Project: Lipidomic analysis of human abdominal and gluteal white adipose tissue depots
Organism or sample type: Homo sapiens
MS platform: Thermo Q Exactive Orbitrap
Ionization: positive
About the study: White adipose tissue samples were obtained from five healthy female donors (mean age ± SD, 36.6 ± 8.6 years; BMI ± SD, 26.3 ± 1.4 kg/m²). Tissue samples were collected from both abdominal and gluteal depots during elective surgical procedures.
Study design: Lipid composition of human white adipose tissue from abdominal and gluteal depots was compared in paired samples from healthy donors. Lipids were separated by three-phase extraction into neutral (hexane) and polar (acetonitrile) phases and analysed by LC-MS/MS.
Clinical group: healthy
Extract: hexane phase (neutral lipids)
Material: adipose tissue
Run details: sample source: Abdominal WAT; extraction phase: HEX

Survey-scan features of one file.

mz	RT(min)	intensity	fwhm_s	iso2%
655.571	30.27	7.9e4	50	-
832.242	30.27	7.9e4	32	-
844.742	30.27	7.6e4	19	-
480.842	30.31	3.1e5	344	-
453.399	30.31	9.6e4	309	-
314.278	30.31	9.4e4	247	-
263.165	30.31	6.3e4	13	-
855.831	30.36	7.4e4	19	-
614.566	30.40	7.7e4	19	-
432.282	30.44	6.8e4	27	-
767.785	30.49	8.2e4	29	-
886.765	30.53	8.8e4	66	-
604.539	30.53	7.8e4	24	-
282.280	30.53	6.9e4	19	-
298.246	30.58	7.6e4	56	-
281.212	30.62	7.9e4	82	-
260.949	30.67	9.3e4	191	-
362.226	30.67	9.0e4	66	-
352.247	30.67	7.1e4	24	-
255.196	30.71	8.5e4	21	-
267.172	30.75	1.9e5	516	-
530.407	30.75	9.1e4	293	-
341.094	30.75	8.9e4	109	-
891.822	30.75	7.5e4	16	-
699.797	30.80	9.5e4	247	-
371.102	30.80	8.5e4	151	-
276.879	30.80	8.0e4	35	-
432.333	30.84	7.8e4	13	-
587.548	30.89	9.1e4	266	-
309.228	30.93	2.2e5	564	-
273.262	30.93	1.3e5	485	-
514.410	30.93	7.9e4	51	-
385.235	30.98	1.4e5	390	-
767.785	30.98	8.2e4	13	-
522.386	31.02	1.0e5	170	-
541.451	31.02	8.2e4	19	-
455.314	31.06	1.7e5	412	-
686.440	31.06	1.2e5	325	-
614.567	31.06	7.6e4	21	-
457.275	31.06	7.2e4	48	-
